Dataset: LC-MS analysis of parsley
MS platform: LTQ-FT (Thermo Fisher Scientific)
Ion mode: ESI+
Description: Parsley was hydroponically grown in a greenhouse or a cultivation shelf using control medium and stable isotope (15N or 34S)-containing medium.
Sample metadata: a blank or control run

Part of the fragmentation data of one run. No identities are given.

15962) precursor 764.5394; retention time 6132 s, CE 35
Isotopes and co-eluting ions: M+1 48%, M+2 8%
# over 20%
239.1302,319.3714,333.3880,432.2996,465.7493,562.6339,568.6495,591.7358,605.5168,613.5764,618.5882,622.8786,663.4290,665.8293,676.3914,686.5950,690.5528,701.5565,703.2036,704.5046,706.2887,715.5397,731.4943,733.0667,734.4317,745.7431,746.6005,747.6470
# 5 to 20%
279.2392,372.4174,417.2266,431.4410,475.4218,488.3331,518.5278,590.2825

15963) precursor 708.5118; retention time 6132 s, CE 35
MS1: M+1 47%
# over 20%
663.3917
# 5 to 20%
607.3928
# up to 5%
650.6147,676.4779,690.6603

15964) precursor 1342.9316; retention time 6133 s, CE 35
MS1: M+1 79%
# over 20%
632.4613,687.7418,795.0457,800.6745,885.5791,1069.3721,1070.9757,1156.5646,1296.7662,1328.7478
# 5 to 20%
1087.4244,1285.9155,1299.9202,1325.2629

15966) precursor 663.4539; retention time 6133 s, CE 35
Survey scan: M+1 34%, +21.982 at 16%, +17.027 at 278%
# over 20%
552.2465,607.3528,608.2671
# 5 to 20%
551.5087
# up to 5%
496.3890,646.6649

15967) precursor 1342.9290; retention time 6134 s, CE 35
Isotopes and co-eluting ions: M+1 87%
# over 20%
698.5663,796.5527,984.8611,1069.9623,1071.0120,1116.1074,1241.9575

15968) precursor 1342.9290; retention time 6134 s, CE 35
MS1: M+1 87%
# over 20%
421.2324,557.7985,946.0106,989.3896,1086.7485,1204.0183,1215.2229,1324.9707
# 5 to 20%
999.2784,1154.8407,1283.6119,1325.6724

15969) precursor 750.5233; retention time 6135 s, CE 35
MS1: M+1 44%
# over 20%
607.2324,663.3065
# 5 to 20%
690.5208,732.6296
# up to 5%
319.1044,421.8725,448.7863,490.3195,542.4268,550.8899,551.5952,573.8751,578.3306,617.3856,662.1198,701.0233

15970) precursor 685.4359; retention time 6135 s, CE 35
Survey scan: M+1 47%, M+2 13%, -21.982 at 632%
# over 20%
497.1375,525.5273,597.4734,625.7711,627.5735,641.5715,666.8759,667.5882
# 5 to 20%
264.0702,351.3027,359.4155,367.1465,377.2680,411.6790,417.4192,447.1246,467.3870,477.3350,485.3137,499.4915,511.4426,527.3340,553.2652,569.4843,581.8370,583.4061,585.0683,585.7773,593.4412,611.2971,619.0153,623.7056,635.3256,648.3702,649.0783,657.1450

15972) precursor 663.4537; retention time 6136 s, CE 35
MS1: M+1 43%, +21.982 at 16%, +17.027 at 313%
# over 20%
552.3041,608.3162
# 5 to 20%
551.4135,607.3824
# up to 5%
495.3424,496.2842,646.5369

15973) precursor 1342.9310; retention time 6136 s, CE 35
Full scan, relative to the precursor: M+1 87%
# over 20%
612.8252,615.5930,994.7670,1005.7653,1058.8344,1108.0525,1173.8702,1283.1768

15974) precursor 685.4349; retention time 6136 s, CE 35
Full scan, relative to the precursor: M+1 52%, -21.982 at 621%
# over 20%
557.4205,597.5612,603.0876,611.1405,624.6888,627.5396,641.5695,666.5020,667.5369
# 5 to 20%
281.1888,283.3473,311.0598,321.3215,425.4274,427.3787,431.2878,439.3679,475.4398,513.2125,537.4274,539.3931,553.3226,569.5439,571.6569,577.1611,585.8786,599.5185,623.4766,625.4747,626.3987,638.3069,639.5069,640.7673,648.6646,649.3240,653.5519

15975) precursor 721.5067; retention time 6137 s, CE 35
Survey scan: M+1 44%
# over 20%
262.2588,348.6808,419.3820,483.8416,485.2336,493.3214,503.4101,521.2410,547.5349,563.5650,575.6313,591.3931,633.2010,647.3600,660.4849,661.5325,663.5167,689.2844,702.7351,703.5458
# 5 to 20%
295.1913,351.3081,369.2673,407.2419,447.3911,449.2267,454.3950,491.6797,519.4186,533.5324,579.6870,588.5933,621.7866,635.5020,668.2106,677.5901

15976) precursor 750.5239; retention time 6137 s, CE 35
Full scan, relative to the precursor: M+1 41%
# over 20%
607.5222,663.3990
# 5 to 20%
606.8455,662.7881,690.6523,732.6130
# up to 5%
362.3426,476.5656,506.2604,517.0410,520.2353,533.4241,551.3304,574.3510,578.1618,700.7754,731.6137

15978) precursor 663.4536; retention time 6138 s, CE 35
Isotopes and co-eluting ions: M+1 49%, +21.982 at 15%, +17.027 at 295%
# over 20%
552.3554,607.6196,608.4107
# 5 to 20%
496.3636,551.3025
# up to 5%
495.2909,646.5247

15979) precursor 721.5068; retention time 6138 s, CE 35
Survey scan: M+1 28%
# over 20%
391.1146,445.3984,473.5663,477.2871,517.2713,533.2983,535.6609,547.3651,591.7292,631.4990,633.2430,647.4373,661.5939,663.3721,702.6735,703.4471
# 5 to 20%
309.1271,351.1900,353.2133,365.2072,407.0563,409.4642,429.3351,443.3805,449.5013,467.4886,549.4815,575.3543,577.2874,605.4299,617.4786,621.6432,659.5825,660.9920,677.3957,680.5580

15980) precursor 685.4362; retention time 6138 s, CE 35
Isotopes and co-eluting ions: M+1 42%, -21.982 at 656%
# over 20%
441.2385,478.3152,479.2664,499.4483,569.1860,597.6678,623.4189,625.4097,627.5817,649.5656,666.8307,667.6358
# 5 to 20%
250.8469,253.1814,297.1254,309.3353,407.1902,411.3565,423.3671,439.4492,455.3243,457.0753,483.5558,494.8826,515.5110,553.3603,555.4661,581.4702,584.5916,599.6027,613.6650,621.5421,635.2496,641.2809,641.9380,648.4248

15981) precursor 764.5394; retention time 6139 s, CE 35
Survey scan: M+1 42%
# over 20%
249.1809,337.0688,367.1680,405.9187,409.2472,435.5056,447.3346,481.3003,491.5559,499.3932,507.3853,519.5361,521.2983,541.4356,549.6237,550.7418,551.5662,563.5497,570.6269,575.2622,577.3723,589.2646,593.4081,606.1956,609.5287,635.4679,657.4667,664.5964,677.4118,688.9786,691.4291,705.4412,711.5322,729.4831,733.6814,747.4454

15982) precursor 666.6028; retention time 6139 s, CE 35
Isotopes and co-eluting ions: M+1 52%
# over 20%
553.1814,554.2520,609.4247,610.4507,648.5407
# 5 to 20%
311.3669,497.5947,591.7529,592.5200,606.5958,608.4445,647.4520
# up to 5%
289.2125,348.3254,361.2630,362.4442,364.2700,395.0822,478.5652,491.2080,498.4866,504.5912,508.2288,530.3878,542.5524,566.0715,570.4555,579.3707,585.1528,588.2873,589.5611,605.2503,620.6328,628.0474,636.3882,639.0042

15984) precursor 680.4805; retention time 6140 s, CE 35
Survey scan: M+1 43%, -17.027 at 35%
# over 20%
605.5165,606.5087,620.4343,624.2283,662.5555
# 5 to 20%
257.2191,325.1311,332.8617,345.9354,363.2676,375.0992,392.4838,396.2805,430.3624,460.3835,520.2419,548.1412,550.3753,564.5082,568.6444,585.0567,586.1246,592.1987,599.8399,608.4644,616.9122,617.6267,618.7036,622.0002,661.7336
# up to 5%
271.2638,425.3625,435.3351,506.4844,534.3707,576.4133

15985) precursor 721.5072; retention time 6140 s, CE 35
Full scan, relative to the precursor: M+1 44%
# over 20%
419.4055,435.3600,477.3638,535.2826,591.3241,647.5639,661.4180,663.4820,675.4467,689.2516,702.7658,703.5394
# 5 to 20%
311.1631,319.3045,352.9799,361.1094,395.3040,449.3718,463.4402,473.5505,486.4178,491.4713,503.3485,505.4210,517.3991,519.1878,533.3502,547.2614,563.4748,573.2873,603.7681,605.2208,607.2141,621.6312,633.6100,677.2311

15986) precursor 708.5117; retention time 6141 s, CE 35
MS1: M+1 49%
# over 20%
663.3934,664.3582
# 5 to 20%
521.3702,535.2466,608.4836,649.3428,691.5738
# up to 5%
363.2290,365.1984,377.4065,381.2013,405.2793,447.4871,465.6674,477.5016,483.1621,495.0800,517.0174,519.2738,561.2912,565.2782,577.5599,589.1843,593.1664,597.5784,605.5284,607.4275,621.3314,633.7844,635.3663,637.3644,650.8772,665.2252,673.2491,677.4105,690.6265

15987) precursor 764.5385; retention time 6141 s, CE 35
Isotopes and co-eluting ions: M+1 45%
# over 20%
461.2004,477.3705,501.4899,535.3739,549.5773,551.4286,577.7575,591.3732,635.2418,647.4893,659.3828,664.4356,703.5786,705.0446,705.6877,747.5594,748.5059
# 5 to 20%
291.2519,405.2388,451.3480,487.5801,491.3994,519.3161,521.7119,523.3481,533.3677,575.4020,593.2479,657.0416,661.4717,663.3425,677.6497,691.5240,715.3597,719.6347,721.4873

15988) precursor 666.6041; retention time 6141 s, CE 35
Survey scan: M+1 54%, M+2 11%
# over 20%
553.9117,609.2653,610.3795,648.5576
# 5 to 20%
552.4398,554.5652,576.3298,592.4069,606.4030,608.1008,647.6486
# up to 5%
221.0449,293.1380,311.2817,334.2562,362.0127,366.1763,383.3464,390.2073,428.1681,438.1356,446.0844,448.0092,449.4700,450.4202,452.1474,469.9908,473.5222,494.3294,496.7473,502.1898,534.3790,547.1827,564.4841,614.6280,634.0394

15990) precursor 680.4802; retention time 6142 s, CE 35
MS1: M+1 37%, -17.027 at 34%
# over 20%
662.4153
# 5 to 20%
359.0337,381.9947,423.0011,429.3718,478.4764,506.7754,508.4291,516.2366,550.6392,576.2791,592.4726,603.4760,605.3412,614.0535,624.3595,634.3112,648.1818
# up to 5%
209.0771,277.2026,348.7309,372.0319,378.1182,406.7647,419.2938,421.3264,424.3865,448.6885,489.4559,509.2140,520.5899,537.6033,562.3067,566.5991,571.6739,606.3004

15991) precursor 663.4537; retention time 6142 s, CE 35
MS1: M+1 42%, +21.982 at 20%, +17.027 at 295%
# over 20%
551.2490,607.3199
# 5 to 20%
495.3177

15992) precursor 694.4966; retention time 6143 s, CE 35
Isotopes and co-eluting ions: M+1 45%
# over 20%
664.4051
# 5 to 20%
621.3295,635.4075,663.3289,677.5130
# up to 5%
319.1956,389.4551,433.1136,507.4520,521.4567,523.4020,563.2446,590.4619,593.4778,607.6501,608.2755,619.6398,633.4144,637.3603,649.3380,650.6753,676.5979

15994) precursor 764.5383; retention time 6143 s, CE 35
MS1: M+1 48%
# over 20%
377.1364,419.2274,425.2153,477.3997,491.4291,503.1368,505.4741,519.3802,521.4061,523.3661,533.3614,575.4272,577.5562,633.3611,649.4854,663.5573,664.2584,677.5129,691.7061,705.5960,707.3068,719.2206,733.4296,747.4036,748.5248
# 5 to 20%
295.0567,347.2571,351.4029,381.3639,409.4971,415.3691,463.2975,531.6066,563.5018,657.8190,661.3710

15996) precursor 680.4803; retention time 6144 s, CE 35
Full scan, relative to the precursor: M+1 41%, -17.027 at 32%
# over 20%
620.6284,622.4337,624.4305,662.4595
# 5 to 20%
207.0319,303.0714,320.1244,343.0881,434.2357,445.0944,456.3222,491.4415,550.2615,582.3823,595.1638,598.3220,606.4579,618.5391,621.7647,631.2214,634.3940,635.5392,648.6200,661.7967
# up to 5%
324.3500,379.3821,384.2820,433.0374,435.2621,438.3453,522.4245,546.3718,548.2321,569.0008,636.7357,639.0190

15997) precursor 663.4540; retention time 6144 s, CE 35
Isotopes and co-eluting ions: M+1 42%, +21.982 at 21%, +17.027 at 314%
# over 20%
551.2549,607.2689
# 5 to 20%
495.3008

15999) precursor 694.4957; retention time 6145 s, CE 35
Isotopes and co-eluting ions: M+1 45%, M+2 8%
# over 20%
663.5493,664.4684
# 5 to 20%
449.4152,479.2958,563.3060,593.4857,607.7492,635.4442,637.4918,676.8476,677.6613
# up to 5%
275.2575,377.4537,381.3169,393.2206,405.4734,423.3238,431.3873,435.3495,461.2250,465.0666,475.4802,495.4766,505.2471,523.2501,561.4703,581.3442,595.3698,608.5967,621.3834,636.8803,645.6040,647.7839,650.5370,651.9090,659.3928

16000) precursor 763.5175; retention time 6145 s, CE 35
# over 20%
517.2728,633.3766,664.9489,689.4704,703.5200,717.4214,745.2241,745.8743
# 5 to 20%
313.2325,387.4767,457.4118,491.1956,497.0869,519.3597,531.5639,573.1343,575.4467,587.3376,589.7307,590.4992,605.6039,617.2278,619.5016,631.0529,649.3664,657.5336,659.5275,662.3937,663.4489,673.3362,675.0031,685.7368,701.7097,705.2817,705.9221,727.6533

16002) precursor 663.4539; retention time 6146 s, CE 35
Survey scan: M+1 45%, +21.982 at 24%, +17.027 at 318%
# over 20%
551.2698,607.3061
# 5 to 20%
495.2895

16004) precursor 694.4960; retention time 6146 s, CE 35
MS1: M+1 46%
# over 20%
663.2626
# 5 to 20%
607.2947

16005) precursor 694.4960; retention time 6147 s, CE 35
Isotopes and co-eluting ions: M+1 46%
# over 20%
664.3199
# 5 to 20%
351.2131,397.3606,493.2783,503.1848,505.1463,565.2183,603.6993,607.1183,608.2120,621.4036,635.4185,637.3525,663.4985,676.8887,677.5374
# up to 5%
281.2000,309.2368,325.3884,329.2224,379.2859,413.4251,443.3078,449.1656,451.2646,455.3715,463.5463,480.3983,521.3953,524.3023,544.5880,549.6726,551.2910,575.6362,633.4335,649.2726

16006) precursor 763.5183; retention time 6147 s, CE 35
# over 20%
531.4439,645.4822,649.6398,665.4092,675.5120,689.3154,703.5416,705.5356,717.3696,719.4811,745.5474
# 5 to 20%
311.2881,323.3119,391.2604,419.2316,437.1155,450.1155,461.2258,485.3252,487.5949,533.3691,535.5007,547.3400,577.2155,601.3581,606.8102,617.5652,619.5092,633.3847,659.6397,663.4547,664.3934,691.3177,701.2876,713.9040,727.4930

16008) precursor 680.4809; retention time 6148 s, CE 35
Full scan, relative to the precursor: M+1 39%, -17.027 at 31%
# over 20%
335.0668,345.2281,363.1588,407.4280,423.5066,433.2888,435.3492,489.3690,523.3557,567.4653,593.1369,607.3989,621.4119,623.2304,647.4542,649.4634,663.3284,664.1141
# 5 to 20%
291.1759,309.2315,322.9561,351.2458,392.2994,396.9797,437.2593,451.3385,467.3942,492.8477,495.5206,535.1802,549.3630,564.5503,577.5182,605.3558,631.5901,635.3005

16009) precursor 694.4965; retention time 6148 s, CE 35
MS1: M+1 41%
# over 20%
663.3007
# 5 to 20%
607.2779

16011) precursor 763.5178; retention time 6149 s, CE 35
# over 20%
591.3134,633.4231,665.3117,702.9088,703.6185,705.5173,745.4905
# 5 to 20%
350.9788,367.3016,389.3467,391.2296,403.1983,409.1135,461.4432,463.2664,473.7691,477.5271,501.4913,505.4060,517.4460,531.4938,551.3056,575.4794,589.4083,605.4568,617.6411,619.4352,631.5317,663.2842,664.5067,675.5971,687.5461,689.7017,701.4985,727.5584,744.2499

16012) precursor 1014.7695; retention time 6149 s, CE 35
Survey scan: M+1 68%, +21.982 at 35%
# over 20%
759.6401,773.6709,956.9644,996.4174,997.0322,999.0791

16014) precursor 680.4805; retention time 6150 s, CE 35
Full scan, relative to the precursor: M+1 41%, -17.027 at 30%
# over 20%
307.2275,493.3232,507.2458,561.2947,607.4046,620.7573,621.5507,625.3784,649.3770,662.6906,663.5969
# 5 to 20%
347.4021,358.8153,389.3566,397.2247,407.4814,412.3907,437.2955,461.3221,463.4318,465.4290,477.2932,491.3727,509.3825,537.1861,549.4171,579.6261,583.7505,593.5479,603.2610,609.4471,623.2969,635.5092,645.3851,646.9948,647.6702
